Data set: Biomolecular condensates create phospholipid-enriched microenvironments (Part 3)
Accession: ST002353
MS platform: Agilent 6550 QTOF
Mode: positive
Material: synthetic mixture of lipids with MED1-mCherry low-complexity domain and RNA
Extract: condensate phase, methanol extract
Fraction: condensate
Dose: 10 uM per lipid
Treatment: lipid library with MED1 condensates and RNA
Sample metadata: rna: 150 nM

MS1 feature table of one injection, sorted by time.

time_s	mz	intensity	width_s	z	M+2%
1140	327.261	7.3e3	10	-	-
1141	177.087	1.2e4	124	-	-
1141	413.280	1.1e4	173	-	-
1141	255.232	8.3e3	112	-	-
1143	407.073	6.1e3	26	-	-
1144	189.087	1.5e4	112	-	-
1146	328.112	1.1e4	89	-	-
1146	311.195	6.0e3	7	-	-
1147	327.263	6.6e3	8	-	-
1148	344.115	1.7e4	82	-	-
1152	449.338	8.2e3	165	-	-
1152	311.191	7.7e3	8	-	-
1153	370.256	8.6e3	74	-	-
1154	227.201	9.4e3	182	-	-
1154	237.222	8.5e3	190	-	-
1155	353.235	1.0e4	318	-	-
1156	269.248	8.2e3	68	-	-
1159	332.955	6.9e3	5	-	-
1162	60.062	8.0e3	62	-	-
1165	223.206	9.2e3	10	-	-
1167	213.185	8.9e3	179	-	-
1180	393.058	9.2e3	54	-	-
1189	318.088	1.5e4	107	-	-
1199	255.232	8.8e3	56	-	-
1200	393.058	7.5e3	6	-	-
1202	199.170	7.0e3	9	-	-
1206	247.093	1.4e4	214	-	-
1207	449.338	7.4e3	8	-	-
1209	122.097	8.2e3	25	-	-
1212	311.190	7.1e3	15	-	-
1212	332.955	6.5e3	7	-	-
1218	371.076	1.0e4	110	-	-
1219	385.091	1.0e4	134	-	-
1219	370.254	6.1e3	9	-	-
1228	326.204	9.2e3	217	-	-
1228	129.102	9.1e3	50	-	-
1228	269.248	7.6e3	59	-	-
1229	237.222	7.4e3	37	-	-
1242	119.089	6.7e3	15	-	-
1244	296.106	1.2e4	179	-	-
1244	261.109	7.7e3	57	-	-
1244	399.251	6.4e3	5	-	-
1245	184.145	7.9e3	12	-	-
1245	413.287	7.4e3	26	-	-
1245	236.096	6.9e3	20	-	-
1246	449.338	7.8e3	65	-	-
1246	199.170	7.2e3	20	-	-
1255	294.206	3.1e4	10	-	-
1256	237.221	7.6e3	14	-	-
1258	177.087	7.3e3	12	-	-
1259	189.087	6.7e3	10	-	-
1263	311.188	7.2e3	12	-	-
1266	213.185	8.9e3	133	-	-
1267	399.250	7.0e3	11	-	-
1268	184.144	8.1e3	18	-	-
1269	129.102	7.4e3	10	-	-
1278	60.063	1.2e4	115	-	-
1278	227.201	9.5e3	130	-	-
1278	255.232	7.6e3	20	-	-
1278	370.248	7.1e3	6	-	-
1281	119.089	7.3e3	7	-	-
1284	111.091	7.8e3	22	-	-
1287	309.207	8.4e3	9	-	-
1291	199.169	7.2e3	8	-	-
1293	353.156	2.5e4	167	-	-
1298	184.144	9.3e3	23	-	-
1305	111.091	9.2e3	22	-	-
1308	241.216	9.6e3	333	-	-
1316	176.140	1.1e4	149	-	-
1318	350.167	1.3e4	169	-	-
1322	60.063	1.1e4	11	-	-
1325	384.258	1.5e4	391	-	-
1339	213.185	9.0e3	10	-	-
1346	227.201	1.0e4	29	-	-
1355	121.051	1.2e4	21	-	-
1358	309.207	9.3e3	4	-	-
1362	213.185	1.0e4	10	-	-
1366	319.939	9.4e3	7	-	-
1378	513.946	1.7e4	159	-	-
1379	319.939	1.1e4	8	-	-
1379	227.201	1.1e4	14	-	-
1380	332.955	1.8e4	116	-	-
1380	315.983	1.5e4	117	-	-
1382	518.901	1.5e4	144	-	-
1383	213.185	1.1e4	12	-	-
1385	312.987	3.1e4	137	-	-
1387	111.091	1.3e4	72	-	-
1388	314.985	2.2e4	123	-	-
1388	317.943	1.4e4	75	-	-
1393	250.022	1.3e4	22	-	-
1403	149.023	1.4e4	309	-	-
1410	306.130	2.2e4	207	-	-
1412	357.991	2.3e4	165	-	-
1415	310.122	2.8e4	201	-	-
1417	236.006	2.1e4	111	-	-
1433	240.962	1.6e4	129	-	-
1487	350.167	1.2e4	52	-	-
1505	255.195	5.1e3	18	-	-
1508	343.186	4.9e3	21	-	-
1509	225.129	5.5e3	14	-	-
